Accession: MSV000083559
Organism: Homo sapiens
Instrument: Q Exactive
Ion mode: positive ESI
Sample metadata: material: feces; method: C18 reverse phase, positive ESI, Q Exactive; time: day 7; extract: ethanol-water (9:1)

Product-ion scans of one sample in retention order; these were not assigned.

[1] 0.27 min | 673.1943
125.0211 52
184.0946 100
185.0980 9
381.0789 4
673.1969 12

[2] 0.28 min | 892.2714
65.0586 5
79.0609 6
89.0173 7
91.0406 6
106.8738 7
118.9349 6
120.9665 28
125.0210 50
132.9669 11
150.9770 42
184.0946 100
192.9865 8
212.9600 7
241.0088 40
283.0189 15
290.2256 7
313.0299 8
399.1477 8
485.3015 37
509.1682 8
781.0498 7

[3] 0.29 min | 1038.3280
75.0443 4
85.0281 4
120.9663 83
122.9644 5
125.0211 23
126.0550 14
132.9666 34
138.0552 43
139.0580 3
150.9770 88
152.9743 5
168.0655 17
177.0135 5
180.9879 14
184.0948 48
190.8299 3
204.0872 21
204.9873 27
225.0143 5
241.0086 100
242.0119 5
245.0508 5
263.0626 8
267.0223 31
267.0478 5
369.0560 14
429.0773 47
430.0868 8
485.3050 6
511.1610 5
523.1495 4
527.1456 5

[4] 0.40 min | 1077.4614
126.0551 28
133.0609 11
138.0551 100
139.0586 5
144.0657 8
168.0657 49
169.0693 3
186.0762 23
187.1444 25
204.0869 43
215.1395 16
347.1926 12
366.1399 33
367.1419 5

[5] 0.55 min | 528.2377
121.0649 26
146.0812 7
266.1386 100
267.1419 16
284.1490 40
285.1527 7

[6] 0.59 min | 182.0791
72.9375 11
90.9477 5
95.0492 5
105.0336 3
111.9686 4
113.9638 100
123.0442 6
123.0806 3
131.9744 40
141.9587 23
159.9694 25
165.0911 5
182.0792 21

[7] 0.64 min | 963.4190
84.0446 4
96.0444 3
98.0601 4
126.0550 28
138.0551 100
139.0585 6
144.0657 11
168.0657 47
169.0694 4
186.0762 23
204.0869 46
205.0903 3
233.1497 13
366.1400 31
367.1435 4

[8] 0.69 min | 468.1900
245.0633 33
275.0742 26
305.0839 100
306.0886 15

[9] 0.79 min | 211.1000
87.0443 8
89.0598 4
105.0337 59
106.0372 5
149.0600 100
150.0635 13

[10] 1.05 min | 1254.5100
89.9253 4
92.9105 4
126.0553 25
138.0550 100
168.0656 40
186.0762 10
204.0873 45
233.1502 31
271.8615 4
274.0919 8
294.9729 4
336.0044 4
366.1400 27
618.6146 6
1056.2454 6
1164.6182 5

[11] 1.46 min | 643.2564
67.0854 3
83.0712 4
126.0222 100
126.0553 4
183.1172 4
208.0646 9
209.1318 5
287.1837 4
301.1937 6
313.1958 6
319.2073 5
331.2054 29
349.2154 26
457.1207 5
474.2313 8
492.2430 18
493.2432 6
510.2517 15

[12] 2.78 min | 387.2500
55.0548 32
69.0703 52
79.0545 31
81.0702 45
83.0858 63
85.0286 76
89.0599 35
93.0700 53
95.0856 48
97.0649 35
97.1013 32
99.0442 72
99.0806 40
105.0700 38
107.0857 84
109.1013 33
111.0805 40
119.0857 34
121.1014 38
122.0273 30
125.0962 48
133.1013 58
143.0706 50
145.1014 31
147.1169 36
149.0964 45
151.1121 39
159.1170 30
171.1168 31
213.1641 51
249.1849 36
286.1930 37
333.2208 44
351.2323 79
369.2429 29
387.2557 100

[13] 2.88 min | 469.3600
59.0497 43
67.0546 34
69.0703 38
81.0702 96
85.0287 71
85.0650 36
89.0600 32
93.0700 51
95.0857 86
97.0650 43
99.0807 35
105.0702 47
107.0857 84
109.1013 72
115.0755 59
119.0858 53
121.1014 50
125.0964 55
133.1014 56
135.1171 38
143.1069 63
145.1014 49
147.1170 40
157.1016 44
159.1172 52
171.1169 31
173.1329 32
251.1800 40
253.1952 100
255.2111 65
271.2057 91
299.1393 45
371.2596 44
379.3002 41
397.3117 68
417.3030 33

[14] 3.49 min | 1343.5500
224.1071 5
241.1337 33
251.1180 40
252.1227 6
283.1077 6
299.1386 51
300.1427 6
343.1295 70
344.1320 10
457.1605 6
475.1715 70
476.1751 11
495.2047 8
566.2311 7
583.2557 100
584.2596 30

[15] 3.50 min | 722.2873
81.0702 5
89.0598 3
95.0858 3
287.1389 6
299.1386 100
300.1420 19
303.1330 7
315.1335 53
316.1366 9
418.1436 6
436.1545 4
493.3345 4

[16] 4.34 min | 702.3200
87.0442 3
89.0599 11
105.0336 21
133.0860 5
163.0755 100
164.0789 9

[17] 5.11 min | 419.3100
57.0704 12
171.1381 100
401.3020 5
419.3133 28

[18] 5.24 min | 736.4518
76.0218 46
84.0445 5
86.0966 4
89.0599 5
116.0166 6
130.0501 9
144.0115 10
162.0221 60
165.0912 88
166.0947 9
179.0486 96
180.0518 4
184.0734 41
185.0770 8
233.0592 26
245.0595 4
308.0905 100
309.0937 9
309.2780 10

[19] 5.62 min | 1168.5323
271.1080 4
286.1311 28
287.1348 4
297.1233 7
299.1388 100
300.1419 8
583.2555 3
584.2640 11
585.2707 3

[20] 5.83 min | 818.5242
57.0705 4
59.0497 18
117.0909 5
191.0343 5
219.0294 11
235.0239 5
237.0404 12
263.0193 13
265.0345 10
281.0292 10
291.0140 5
309.0237 23
355.0302 100
356.0342 12
411.0928 20

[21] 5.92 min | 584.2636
227.1185 7
269.1047 3
271.1079 4
286.1312 32
287.1344 5
293.2113 3
299.1389 100
300.1422 13
584.2631 5

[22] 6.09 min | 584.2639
81.0702 5
95.0857 4
227.1183 6
264.2679 3
269.1036 4
271.1076 4
286.1310 30
287.1349 6
299.1387 100
300.1421 10
397.3466 4
411.3625 11
584.2630 4

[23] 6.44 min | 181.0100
57.9354 4
98.9614 9
116.9721 100
117.9797 3
125.9724 5
138.1026 6
139.0979 4
139.9881 96
140.0820 6
140.9960 20
141.0662 3
164.0822 7

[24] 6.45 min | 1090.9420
87.9527 5
301.2139 26
532.4705 70
533.4730 22
581.4545 100
582.4572 30
683.9434 7
715.1593 6

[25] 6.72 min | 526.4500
81.0700 5
82.0653 6
83.0857 3
95.0857 4
238.2533 9
239.2562 9
250.2531 86
251.2565 100
252.2594 11
264.2686 8
265.2721 10
268.2634 8
269.2661 10
507.4973 9
526.4522 36

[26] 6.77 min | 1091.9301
303.2307 4
531.4391 36
532.4409 4
557.4548 5
583.4705 100
584.4762 29

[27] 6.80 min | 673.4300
59.0497 4
59.0609 5
71.0860 5
87.0442 15
89.0596 3
95.0858 5
307.2633 5
323.1957 40
325.2116 100
326.2154 14
327.2269 19
328.2297 4
605.4528 60
606.4560 24

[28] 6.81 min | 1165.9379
323.1955 26
325.2116 100
326.2160 13
327.2272 14
605.4518 68
606.4554 13

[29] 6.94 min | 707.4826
59.0498 15
81.0702 5
90.9768 31
95.0859 3
101.0710 4
309.2789 4
325.2114 6
361.2366 3
639.4962 100
640.5002 34

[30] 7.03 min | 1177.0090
560.5020 100
561.5052 29
639.4963 38
640.5001 13

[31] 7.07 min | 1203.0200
264.2689 4
586.5181 100
587.5245 32
639.4974 27
640.4987 8

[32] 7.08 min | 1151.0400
560.5018 33
561.5038 10
586.5177 100
587.5347 70
588.5418 15
613.4768 12

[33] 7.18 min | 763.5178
59.0610 38
60.0450 10
101.0712 100
102.0744 3

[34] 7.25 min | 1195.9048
533.4540 100
534.4595 32
685.4369 44
686.4382 13
1091.5819 3

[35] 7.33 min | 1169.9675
325.2115 100
326.2151 13
327.2272 72
328.2309 10
607.4682 82
608.4714 23

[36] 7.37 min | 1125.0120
303.2290 9
562.5177 51
563.5220 13
585.4860 100
586.4894 29

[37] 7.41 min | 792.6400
105.0335 6
149.0601 100
150.0629 7
309.2787 56
310.2820 10

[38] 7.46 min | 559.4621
81.0703 4
95.0857 7
255.2319 100
278.2836 8
559.4682 47

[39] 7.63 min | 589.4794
65.9717 2
66.9539 3
67.0548 3
69.0704 4
81.0699 5
89.0604 3
95.0859 7
109.1013 4
121.1012 3
123.0524 3
210.2268 3
341.1899 3
399.7051 3
463.4306 3
589.4788 100

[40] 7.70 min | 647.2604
59.0497 5
90.9768 44
142.9387 27
158.9642 24
164.9207 100
226.9517 29
232.9081 53
306.8943 13
511.1646 5

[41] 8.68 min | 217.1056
56.9654 3
84.9596 2
97.1009 2
111.0441 14
128.9505 2
129.0700 3
131.0016 23
149.0123 68
155.0707 19
157.0263 11
167.0229 17
173.0816 18
176.9722 4
177.0072 59
183.1012 2
194.9433 25
195.0181 11
217.1053 100

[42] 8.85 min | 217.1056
84.9597 2
89.0598 3
99.0436 2
105.0337 3
111.0441 12
131.0017 24
149.0123 53
155.0701 12
157.0263 11
167.0228 10
173.0812 15
176.9719 3
177.0072 51
181.0860 2
183.1017 2
194.1144 2
194.9437 20
195.0182 14
217.1053 100
